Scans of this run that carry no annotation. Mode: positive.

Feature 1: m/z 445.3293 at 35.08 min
231.1352 [999]
204.1632 [485]
232.1390 [138]
272.2910 [112]
272.1301 [106]
328.9595 [102]
284.0775 [101]
273.8174 [99]
273.0502 [95]
271.9217 [93]

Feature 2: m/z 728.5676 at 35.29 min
710.5532 [999]
273.8177 [329]
204.1602 [244]
548.5024 [188]
644.7175 [80]
284.0774 [64]
204.2451 [48]
204.0757 [44]
447.7225 [44]
328.9382 [43]

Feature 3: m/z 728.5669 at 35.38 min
710.5530 [999]
273.8177 [324]
204.1593 [240]
548.5005 [193]
284.0779 [65]
447.7338 [61]
204.2437 [58]
328.9462 [53]
644.7354 [51]
198.9944 [46]

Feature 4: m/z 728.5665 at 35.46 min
710.5533 [999]
273.8178 [512]
204.1621 [361]
548.5027 [191]
644.7393 [117]
284.0778 [96]
447.7404 [94]
251.8537 [80]
652.0507 [74]
204.2472 [68]

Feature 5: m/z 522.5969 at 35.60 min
298.3458 [999]
270.3148 [712]
273.8176 [440]
204.1615 [333]
463.3016 [169]
299.3495 [162]
271.3190 [92]
204.0776 [84]
284.0777 [81]
264.1029 [66]

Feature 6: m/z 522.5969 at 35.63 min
298.3459 [999]
270.3148 [672]
204.1617 [271]
463.3019 [163]
299.3490 [152]
271.3192 [111]
273.8186 [81]
522.5958 [74]
272.3180 [62]
272.2570 [61]

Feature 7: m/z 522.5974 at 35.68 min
298.3459 [999]
270.3148 [743]
204.1608 [295]
463.3019 [180]
299.3491 [170]
271.3180 [130]
273.8173 [82]
271.8964 [73]
284.0779 [73]
328.9434 [65]

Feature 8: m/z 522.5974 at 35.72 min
298.3462 [999]
270.3151 [887]
273.8179 [448]
204.1603 [377]
299.3498 [222]
463.3024 [173]
271.3185 [147]
522.5940 [99]
204.0749 [97]
447.7568 [76]

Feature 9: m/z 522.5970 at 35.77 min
298.3458 [999]
270.3148 [708]
204.1598 [414]
463.3017 [240]
271.3185 [145]
299.3495 [123]
365.2653 [113]
273.8187 [111]
328.9355 [95]
204.0753 [87]

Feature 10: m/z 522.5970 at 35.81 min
298.3458 [999]
270.3147 [735]
273.8177 [632]
204.1607 [510]
463.3010 [234]
271.3189 [159]
299.3488 [137]
284.0769 [125]
204.0763 [113]
447.7253 [105]

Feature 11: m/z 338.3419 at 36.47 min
321.3140 [999]
303.3036 [653]
204.1600 [191]
322.3179 [122]
304.3064 [76]
268.2623 [62]
212.2007 [57]
273.8176 [56]
240.2314 [54]
272.2867 [48]

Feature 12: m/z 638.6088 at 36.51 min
311.2935 [999]
283.2623 [650]
204.1621 [219]
312.2973 [190]
284.2664 [95]
204.2461 [58]
284.0783 [57]
273.8174 [48]
272.0267 [48]
272.1109 [43]

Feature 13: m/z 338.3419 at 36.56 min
321.3139 [999]
303.3034 [690]
273.8175 [139]
204.1621 [115]
322.3174 [72]
268.2626 [63]
254.2468 [63]
304.3071 [59]
240.2311 [53]
163.1477 [52]

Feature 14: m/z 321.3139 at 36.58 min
303.3036 [999]
273.8177 [562]
204.1664 [387]
204.1589 [154]
284.0784 [111]
251.8450 [81]
198.9885 [76]
204.0821 [74]
241.0007 [72]
264.1038 [72]

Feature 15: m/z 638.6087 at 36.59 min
311.2935 [999]
283.2621 [751]
273.8179 [324]
204.1636 [257]
312.2969 [160]
284.2650 [98]
204.0797 [61]
251.8423 [55]
477.8518 [46]
198.9861 [44]

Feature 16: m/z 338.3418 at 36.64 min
321.3140 [999]
303.3036 [689]
273.8176 [190]
204.1605 [135]
322.3177 [117]
304.3067 [73]
226.2163 [61]
149.1327 [56]
268.2624 [52]
212.2000 [52]

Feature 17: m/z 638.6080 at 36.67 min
311.2935 [999]
283.2622 [717]
204.1639 [313]
312.2966 [185]
273.8174 [94]
284.2656 [86]
284.0768 [73]
447.7328 [64]
273.0518 [59]
272.2842 [58]

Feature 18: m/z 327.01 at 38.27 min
251.0000 [999]
174.9921 [321]
273.8180 [114]
204.1594 [88]
98.9843 [81]
204.0735 [25]
251.8279 [24]
284.0775 [21]
264.1029 [18]
204.2428 [16]

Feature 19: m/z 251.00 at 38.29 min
174.9921 [999]
98.9843 [713]
204.1628 [275]
198.9758 [69]
161.1711 [61]
204.2475 [55]
134.1521 [41]
142.0666 [39]
110.9863 [36]
122.0316 [32]

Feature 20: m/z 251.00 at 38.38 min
174.9920 [999]
98.9842 [732]
204.1614 [253]
204.0767 [50]
204.2466 [45]
147.0744 [36]
72.9693 [35]
239.2857 [33]
229.2300 [32]
111.9207 [32]

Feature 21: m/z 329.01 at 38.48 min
252.9970 [999]
251.0000 [528]
174.9921 [354]
98.9842 [157]
176.9891 [150]
273.8181 [143]
204.1614 [108]
252.0029 [66]
284.0781 [27]
204.0778 [26]

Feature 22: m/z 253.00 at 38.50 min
98.9843 [999]
174.9921 [756]
176.9892 [714]
204.1587 [466]
204.0741 [88]
204.2430 [79]
161.1672 [70]
198.9695 [69]
152.0579 [63]
122.9731 [58]

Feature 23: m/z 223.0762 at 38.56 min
137.0389 [999]
177.0701 [989]
195.0807 [928]
177.0545 [196]
160.0549 [170]
204.1599 [146]
149.0232 [127]
200.9721 [82]
160.9766 [70]
218.0966 [66]

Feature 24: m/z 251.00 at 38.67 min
174.9921 [999]
98.9843 [734]
204.1615 [201]
204.0771 [47]
116.9946 [37]
145.8479 [30]
241.7771 [30]
198.9191 [29]
198.9608 [26]
199.0042 [25]

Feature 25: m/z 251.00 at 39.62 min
174.9921 [999]
98.9843 [657]
204.1605 [163]
204.0758 [43]
198.9758 [32]
204.2452 [31]
175.0940 [24]
67.9495 [22]
143.0646 [22]
148.9542 [22]

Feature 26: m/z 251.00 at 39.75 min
174.9921 [999]
98.9842 [821]
204.1608 [162]
198.9920 [46]
204.0761 [42]
204.2461 [31]
165.1736 [26]
111.9318 [25]
71.9015 [23]
203.8150 [22]

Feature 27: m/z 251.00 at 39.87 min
174.9921 [999]
98.9843 [748]
204.1616 [178]
204.2457 [39]
198.9822 [37]
200.0084 [30]
161.1738 [29]
142.0910 [25]
87.1107 [24]
236.2755 [23]

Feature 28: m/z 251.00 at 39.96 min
174.9921 [999]
98.9843 [737]
204.1628 [160]
204.0775 [36]
204.2475 [27]
198.9768 [26]
177.2205 [22]
157.9291 [20]
227.7573 [19]
96.0774 [19]

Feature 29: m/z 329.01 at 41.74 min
252.9972 [999]
251.0002 [528]
174.9922 [331]
176.9892 [151]
98.9843 [125]
273.8184 [90]
204.1573 [68]
252.0036 [65]
284.0784 [16]
204.2429 [15]

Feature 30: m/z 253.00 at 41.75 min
98.9843 [999]
176.9892 [686]
174.9922 [615]
204.1590 [285]
204.2443 [55]
161.1651 [52]
204.0743 [51]
83.8679 [37]
150.0936 [36]
73.9568 [34]

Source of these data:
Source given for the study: Bacteria
MS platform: LTQ Orbitrap
Strain: isolate KP124
Method: LTQ Orbitrap positive mode
Medium: ISP-2 broth with sea salt
Material: fermentation extract (cells and resin, ethyl acetate)
Dataset: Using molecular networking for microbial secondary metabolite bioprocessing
